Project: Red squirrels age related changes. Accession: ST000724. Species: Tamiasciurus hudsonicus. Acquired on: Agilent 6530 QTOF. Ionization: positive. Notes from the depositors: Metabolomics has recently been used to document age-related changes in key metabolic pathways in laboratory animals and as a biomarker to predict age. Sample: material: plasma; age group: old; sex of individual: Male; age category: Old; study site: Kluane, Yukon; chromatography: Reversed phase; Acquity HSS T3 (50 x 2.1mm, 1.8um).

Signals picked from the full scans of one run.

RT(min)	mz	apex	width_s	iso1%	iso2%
22.07	309.231	3.7e3	4	-	-
22.07	257.212	3.1e3	3	-	-
22.07	142.989	2.9e3	9	-	-
22.07	476.312	2.8e3	4	-	-
22.08	371.252	6.7e3	3	-	-
22.08	331.230	6.5e3	4	-	-
22.08	515.366	3.0e3	5	-	-
22.09	184.986	1.9e4	13	9	38
22.09	253.182	1.3e4	2	21	-
22.09	275.163	1.3e4	2	-	-
22.09	145.955	9.4e3	13	-	-
22.09	424.363	9.2e3	5	-	-
22.09	99.969	7.1e3	16	-	-
22.09	508.340	6.9e3	4	44	-
22.09	140.994	6.3e3	15	-	-
22.09	487.336	6.1e3	3	30	-
22.09	246.185	4.9e3	4	-	-
22.09	359.222	3.5e3	3	-	-
22.09	101.965	3.1e3	16	-	-
22.09	425.357	3.0e3	5	-	-
22.09	489.325	2.9e3	6	-	-
22.10	407.335	7.0e3	4	-	-
22.10	307.230	6.8e3	7	-	-
22.10	381.264	5.2e3	3	-	-
22.10	412.204	5.2e3	3	-	-
22.10	459.313	4.4e3	3	-	-
22.10	245.159	4.0e3	2	-	-
22.10	335.251	3.8e3	2	-	-
22.10	369.246	3.5e3	3	-	-
22.10	409.298	3.1e3	3	-	-
22.10	387.252	3.0e3	5	-	-
22.10	255.230	2.9e3	2	-	-
22.11	299.257	1.4e4	3	25	-
22.11	436.769	5.6e3	2	-	-
22.11	276.171	4.6e3	4	-	-
22.11	415.301	2.9e3	4	-	-
22.11	288.634	1.8e4	3	-	-
22.11	512.415	1.3e4	3	-	-
22.11	289.633	7.8e3	3	-	-
22.11	604.293	4.7e3	3	-	-
22.11	287.133	4.4e3	2	-	-
22.11	428.773	3.6e3	2	-	-
22.12	801.985	1.2e4	2	75	-
22.12	456.405	1.2e4	3	32	-
22.12	807.964	1.1e4	2	70	-
22.12	287.634	8.0e3	3	40	-
22.12	806.962	5.4e3	2	85	-
22.12	558.298	4.9e3	9	-	-
22.12	547.798	4.6e3	4	-	-
22.12	546.797	4.4e3	4	-	-
22.12	814.490	3.3e3	7	-	-
22.12	806.466	3.1e3	2	-	-
22.12	550.799	3.0e3	2	-	-
22.13	549.297	1.0e4	7	57	-
22.13	819.960	4.5e3	4	87	-
22.14	810.977	1.0e4	5	94	-
22.14	809.456	4.3e3	5	72	-
22.16	560.299	6.5e3	5	54	-
22.16	822.976	3.4e3	4	103	-
22.16	561.396	1.5e4	5	35	15
22.16	551.313	1.4e4	5	65	-
22.16	563.313	3.8e3	4	76	-
22.17	955.580	1.2e4	3	57	18
22.17	590.323	7.6e3	7	-	-
22.17	540.309	5.2e3	4	-	-
22.17	802.476	3.8e3	4	-	-
22.17	556.443	3.5e3	7	48	-
22.17	300.635	3.4e3	8	38	-
22.18	979.579	1.3e4	3	60	-
22.18	605.423	7.1e3	4	35	-
22.18	530.791	4.8e3	5	-	-
22.18	269.246	3.9e3	6	-	-
22.19	995.612	9.4e3	4	62	-
22.19	786.974	5.7e3	4	80	-
22.19	506.298	5.5e3	4	-	-
22.19	778.465	5.2e3	3	29	-
22.19	269.248	4.3e3	5	-	-
22.19	270.624	4.2e3	3	42	-
22.19	765.958	3.9e3	3	-	-
22.19	184.073	3.2e3	4	-	-
22.19	506.793	3.0e3	3	-	-
22.19	649.446	3.0e3	5	59	-
22.20	515.309	7.8e3	4	-	-
22.20	258.623	6.1e3	6	28	-
22.20	536.301	6.0e3	4	60	-
22.20	528.307	5.6e3	4	-	-
22.20	774.978	3.8e3	3	86	-
22.20	419.276	3.4e3	7	-	-
22.20	535.311	2.9e3	4	-	-
22.21	470.420	7.5e3	3	32	-
22.21	454.294	1.6e4	3	-	-
22.21	463.304	1.1e4	4	-	-
22.21	393.232	1.0e4	3	-	-
22.21	869.569	3.7e3	3	-	-
22.21	421.292	2.8e3	5	-	-
22.22	373.235	1.1e4	4	24	-
22.22	283.262	1.1e4	6	25	-
22.22	892.566	6.3e3	3	-	-
22.22	273.648	2.9e3	5	-	-
22.22	894.577	2.8e3	5	59	-
22.23	507.330	1.5e4	4	-	-
22.23	410.260	5.7e3	4	-	-
22.23	600.281	3.2e3	4	-	-
22.24	333.242	1.1e4	6	24	-
22.24	416.320	4.8e3	3	-	-
22.24	297.239	3.7e3	6	-	-
22.24	353.180	3.2e3	3	-	-
22.24	375.253	3.1e3	5	-	-
22.24	182.983	2.9e3	6	-	-
22.25	551.355	1.6e4	3	-	-
22.25	705.387	9.9e3	3	45	-
22.25	292.654	8.4e3	4	-	-
22.25	382.290	6.0e3	3	-	-
22.25	590.421	4.3e3	5	50	-
22.25	438.302	4.2e3	3	-	-
22.25	386.398	4.2e3	2	-	-
22.25	310.244	4.1e3	5	-	-
22.25	116.986	3.8e3	6	-	-
22.25	401.263	3.4e3	4	-	-
22.25	465.303	3.0e3	5	-	-
22.26	184.985	1.9e4	6	8	41
22.26	309.242	1.9e4	4	20	-
22.26	485.327	1.4e4	3	33	-
22.26	141.959	9.3e3	6	-	-
22.26	145.954	9.0e3	6	-	-
22.26	541.351	8.7e3	3	-	-
22.26	140.995	6.9e3	6	-	-
22.26	647.390	6.3e3	4	-	-
22.26	468.346	5.1e3	3	-	-
22.26	403.225	4.7e3	3	-	-
22.26	167.012	3.5e3	5	-	-
22.26	101.965	3.3e3	6	-	-
22.26	371.260	3.2e3	3	-	-
22.26	870.530	3.1e3	3	64	-
22.26	461.777	3.0e3	3	-	-
22.26	529.352	1.6e4	4	-	-
22.26	595.382	1.6e4	4	37	-
22.26	639.410	1.5e4	3	42	15
22.26	689.391	1.0e4	3	50	21
22.26	471.347	8.1e3	4	40	-
22.26	504.314	7.5e3	4	47	-
22.26	99.969	7.5e3	6	-	-
22.26	329.248	5.5e3	4	-	-
22.26	513.356	5.1e3	3	-	-
22.26	634.452	4.3e3	3	-	-
22.26	202.112	4.1e3	2	-	-
22.26	435.307	3.7e3	2	-	-
22.26	650.408	3.6e3	4	-	-
22.26	672.388	3.6e3	3	-	-
22.26	351.253	3.0e3	5	-	-
22.26	142.990	3.0e3	6	-	-
22.27	357.241	1.8e4	3	-	-
22.27	683.436	1.2e4	4	44	-
22.27	417.333	1.0e4	3	-	-
22.27	305.247	8.1e3	6	-	-
22.27	341.268	7.9e3	2	-	-
22.27	317.248	7.1e3	4	-	-
22.27	337.229	6.0e3	5	-	-
22.27	263.238	5.1e3	3	-	-
22.27	882.583	5.0e3	4	64	-
22.27	396.209	4.9e3	4	-	-
22.27	313.270	4.3e3	3	-	-
22.27	355.278	4.0e3	3	-	-
22.27	601.371	3.6e3	2	-	-
22.27	635.450	3.0e3	3	-	-
22.27	450.281	3.0e3	3	-	-
22.28	592.338	1.1e4	3	-	-
22.28	727.462	9.6e3	3	42	16
22.28	580.294	4.7e3	3	53	-
22.28	536.301	3.6e3	2	-	-
22.29	524.801	1.5e4	5	53	19
22.29	276.634	1.4e4	6	33	-
22.29	765.985	1.4e4	4	83	-
22.29	297.148	1.1e4	6	34	-
22.29	298.146	5.0e3	7	-	-
22.29	523.799	4.6e3	3	-	-
22.29	598.267	3.0e3	5	-	-
22.30	771.962	1.4e4	4	95	-
22.30	771.477	9.7e3	4	-	-
22.30	478.322	7.6e3	5	-	-
22.30	770.964	6.1e3	4	-	-
22.31	859.539	2.9e3	6	51	-
22.32	567.283	9.9e3	3	-	-
22.33	611.309	1.4e4	3	37	-
22.33	971.606	7.9e3	3	52	26
22.33	775.985	5.6e3	3	87	-
22.34	655.334	1.6e4	3	37	19
22.34	975.641	1.0e4	3	54	-
22.34	476.276	9.3e3	4	-	-
22.34	275.634	5.3e3	7	-	-
22.34	528.820	4.8e3	5	-	-
22.34	301.216	4.8e3	4	-	-
22.34	537.310	3.9e3	3	-	-
22.34	650.387	3.9e3	3	-	-
22.34	494.294	3.9e3	4	62	-
22.34	606.357	3.8e3	3	-	-
22.34	255.215	3.4e3	4	-	-
22.35	699.362	1.4e4	3	45	24
22.35	743.387	9.6e3	3	49	23
22.35	787.986	7.9e3	3	107	-
22.35	787.415	6.9e3	3	-	-
22.35	417.751	6.7e3	3	59	-
22.35	685.428	6.2e3	5	46	21
22.35	997.625	5.1e3	3	50	-
22.35	439.190	4.1e3	3	25	41
22.35	790.994	3.8e3	3	99	-
22.35	580.330	3.7e3	2	-	-
22.35	796.971	3.7e3	3	85	-
22.35	694.411	3.5e3	3	47	29
22.35	503.296	3.4e3	3	-	-
22.35	800.989	3.0e3	4	98	-
22.36	549.809	5.1e3	3	91	-
22.36	812.991	4.4e3	3	89	-
22.36	790.988	4.2e3	3	92	-
22.36	831.448	3.9e3	3	63	-
22.36	301.642	8.9e3	4	35	-
22.36	565.329	8.4e3	4	69	-
22.36	302.641	4.7e3	4	-	-
22.36	307.199	4.2e3	6	-	-
22.36	329.179	3.8e3	4	-	-
22.36	574.316	3.7e3	3	63	-
22.36	816.514	2.9e3	9	-	-
22.37	648.386	1.5e4	3	-	-
22.37	526.296	1.1e4	3	-	-
22.37	341.266	9.9e3	3	-	-
22.37	484.436	9.5e3	3	37	-
22.37	462.299	7.5e3	3	-	-
22.37	300.644	3.9e3	5	-	-
22.38	534.352	1.3e4	2	-	-
22.38	357.241	7.9e3	3	-	-
22.38	349.271	6.6e3	4	-	-
22.38	556.335	5.7e3	3	49	-
22.38	552.327	5.0e3	3	-	-
22.38	317.248	4.5e3	2	-	-
22.38	619.436	3.3e3	7	-	-
22.38	586.312	3.2e3	4	-	-
22.39	84.960	1.8e4	4	-	-
22.39	385.293	1.7e4	3	24	-
22.39	335.255	1.3e4	3	-	-
22.39	309.245	9.7e3	2	-	-
22.39	145.954	8.9e3	5	-	-
22.39	141.959	7.6e3	5	-	-
22.39	269.243	6.2e3	3	-	-
22.39	305.158	4.0e3	3	-	-
22.39	101.965	3.7e3	4	-	-
22.39	116.985	3.4e3	4	-	-
22.39	142.990	3.0e3	5	-	-
22.40	280.263	9.5e3	3	-	-
22.40	371.295	5.8e3	2	-	-
22.40	591.320	5.5e3	2	-	-
22.40	333.242	5.2e3	3	-	-
22.40	499.360	5.1e3	2	-	-
22.40	311.252	4.3e3	3	-	-
22.40	401.301	3.9e3	2	-	-
22.40	281.255	3.8e3	3	-	-
22.40	313.271	3.4e3	3	-	-
22.41	343.192	1.6e4	3	-	-
22.41	453.337	1.5e4	3	-	-
22.41	533.835	1.3e4	3	32	-
22.41	329.249	8.2e3	3	24	-
22.41	543.325	5.8e3	6	-	-
22.41	414.431	5.7e3	3	-	-
22.41	553.324	5.5e3	6	57	-
22.41	794.508	1.1e4	2	90	-
22.41	288.641	6.6e3	7	-	-
22.41	288.142	3.0e3	6	-	-
22.42	290.639	9.5e3	6	21	-
22.42	805.006	8.7e3	4	88	-
22.43	517.372	1.0e4	4	-	-
22.43	810.988	9.9e3	4	87	-
22.43	809.986	4.1e3	5	81	-
22.43	549.817	3.7e3	5	-	-
22.44	561.395	8.9e3	2	-	-
22.44	504.334	5.8e3	6	-	-
22.44	809.990	4.6e3	4	73	-
22.44	562.386	3.0e3	6	-	-
22.45	289.641	1.9e4	6	37	-
22.45	780.981	7.0e3	3	54	-
22.45	605.424	6.7e3	3	-	-
22.45	529.799	3.5e3	4	-	-
22.46	959.611	9.9e3	3	58	22
22.46	520.806	8.2e3	2	-	-
22.46	560.312	5.4e3	5	-	-
22.46	649.448	5.4e3	3	-	-
22.46	693.473	4.3e3	3	-	-
22.46	606.418	3.5e3	3	-	-
22.46	981.597	3.0e3	3	-	-
22.46	354.410	1.5e4	3	31	-
22.46	525.836	1.2e4	3	68	-
22.46	970.671	1.1e4	3	57	22
22.46	259.632	9.9e3	3	-	-
22.46	786.509	4.8e3	4	90	-
22.46	427.338	3.1e3	3	-	-
22.47	473.359	1.9e4	3	34	-
22.47	620.397	1.1e4	4	36	-
22.47	437.342	6.8e3	3	-	-
22.47	449.323	6.2e3	4	-	-
22.47	622.406	5.9e3	3	37	-
22.47	617.279	4.2e3	7	-	-
22.47	765.489	3.1e3	3	84	-
22.47	526.838	2.9e3	4	-	-
22.48	758.531	6.6e3	2	-	-
22.48	274.655	4.9e3	3	-	-
22.48	644.391	4.1e3	3	-	-
22.48	618.341	3.4e3	3	-	-
22.49	728.445	6.1e3	6	50	52
22.49	612.322	4.4e3	4	-	-
22.49	675.423	4.4e3	4	-	-
22.49	602.300	3.9e3	5	-	-
22.50	329.245	1.5e4	3	22	-
22.50	308.192	1.5e4	3	-	-
22.50	383.256	1.0e4	3	-	-
22.50	267.164	9.8e3	3	-	-
22.50	326.164	8.8e3	3	-	-
22.50	351.248	6.8e3	3	-	-
22.50	575.401	5.9e3	3	-	-
22.50	683.415	5.6e3	3	-	-
22.50	305.662	5.2e3	3	-	-
22.50	521.343	4.5e3	11	-	-
22.50	566.333	4.4e3	6	-	-
22.50	324.163	4.0e3	3	-	-
22.50	328.161	4.0e3	3	-	-
22.50	289.253	3.9e3	4	-	-
22.50	775.489	3.6e3	5	72	-
22.50	313.170	3.5e3	2	-	-
22.50	788.500	3.1e3	5	-	-
22.50	789.491	2.9e3	10	-	-
22.50	154.598	2.9e3	3	-	-
22.51	307.227	7.7e3	3	-	-
22.51	535.827	6.6e3	6	-	-
22.51	642.379	4.0e3	5	-	-
22.51	104.107	3.8e3	14	-	-
22.51	585.375	3.4e3	4	-	-
22.51	438.300	1.6e4	3	-	-
22.51	529.340	1.4e4	7	-	-
22.51	535.333	1.3e4	3	-	-
22.51	401.268	9.4e3	3	31	-
22.51	460.283	4.7e3	2	-	-
22.51	457.793	4.7e3	3	-	-
22.51	621.428	4.5e3	2	-	-
22.51	388.760	3.1e3	2	-	-
22.52	263.237	1.9e4	3	18	-
22.52	372.311	1.9e4	3	24	-
22.52	337.272	1.8e4	3	27	-
22.52	197.119	1.6e4	3	27	-
22.52	451.793	1.5e4	3	52	-
22.52	512.458	1.4e4	3	-	-
22.52	529.828	9.5e3	3	106	-
22.52	339.289	7.9e3	3	-	-
22.52	283.641	6.7e3	3	-	-
22.52	325.271	5.9e3	2	-	-
22.52	460.781	5.6e3	2	-	-
22.52	304.155	4.7e3	4	47	-
22.52	536.357	4.6e3	5	-	-
22.52	245.225	4.4e3	3	-	-
22.52	590.304	3.6e3	4	-	-
22.52	784.496	3.6e3	4	-	-
22.52	538.819	3.6e3	3	-	-
22.52	629.436	3.1e3	3	-	-
22.52	423.297	3.1e3	2	-	-
22.52	282.646	3.1e3	6	-	-
22.52	461.779	3.0e3	2	-	-
22.52	305.154	2.8e3	3	-	-
22.53	468.310	1.7e4	3	33	-
22.53	555.363	8.8e3	4	42	-
22.53	411.207	5.8e3	3	-	-
22.53	357.289	5.5e3	3	-	-
22.53	490.293	4.6e3	2	-	-
22.53	540.322	2.9e3	5	-	-
22.54	186.981	9.2e3	14	-	-
22.54	256.264	8.9e3	3	-	-
22.54	141.960	6.9e3	14	-	-
22.54	391.327	5.0e3	2	-	-
22.54	417.302	2.9e3	5	-	-
22.55	84.960	1.7e4	13	-	-
22.55	99.969	9.2e3	14	-	-
22.55	303.230	5.8e3	3	-	-
22.55	369.349	3.9e3	12	-	-
22.55	101.965	3.9e3	14	-	-
22.55	470.798	3.3e3	2	-	-
22.56	145.954	1.0e4	14	-	-
22.56	690.430	7.5e3	5	50	-
22.56	302.650	7.4e3	3	-	-
22.56	393.299	4.6e3	2	-	-
22.56	677.465	4.4e3	3	-	-
22.56	260.659	4.3e3	3	-	-
22.56	608.393	3.3e3	3	-	-
22.56	303.649	3.2e3	3	-	-
22.56	351.256	1.5e4	4	25	-
22.56	415.284	1.3e4	4	30	-
22.56	440.314	9.4e3	2	-	-
22.56	567.342	7.3e3	3	61	-
22.56	662.410	4.6e3	7	-	-
22.56	413.768	4.3e3	4	-	-
22.56	301.651	3.5e3	3	-	-
22.56	634.418	3.1e3	8	-	-
22.56	678.459	3.0e3	3	-	-
22.57	473.328	1.1e4	4	27	-
22.57	349.271	1.0e4	4	24	-
22.57	159.094	9.4e3	4	26	-
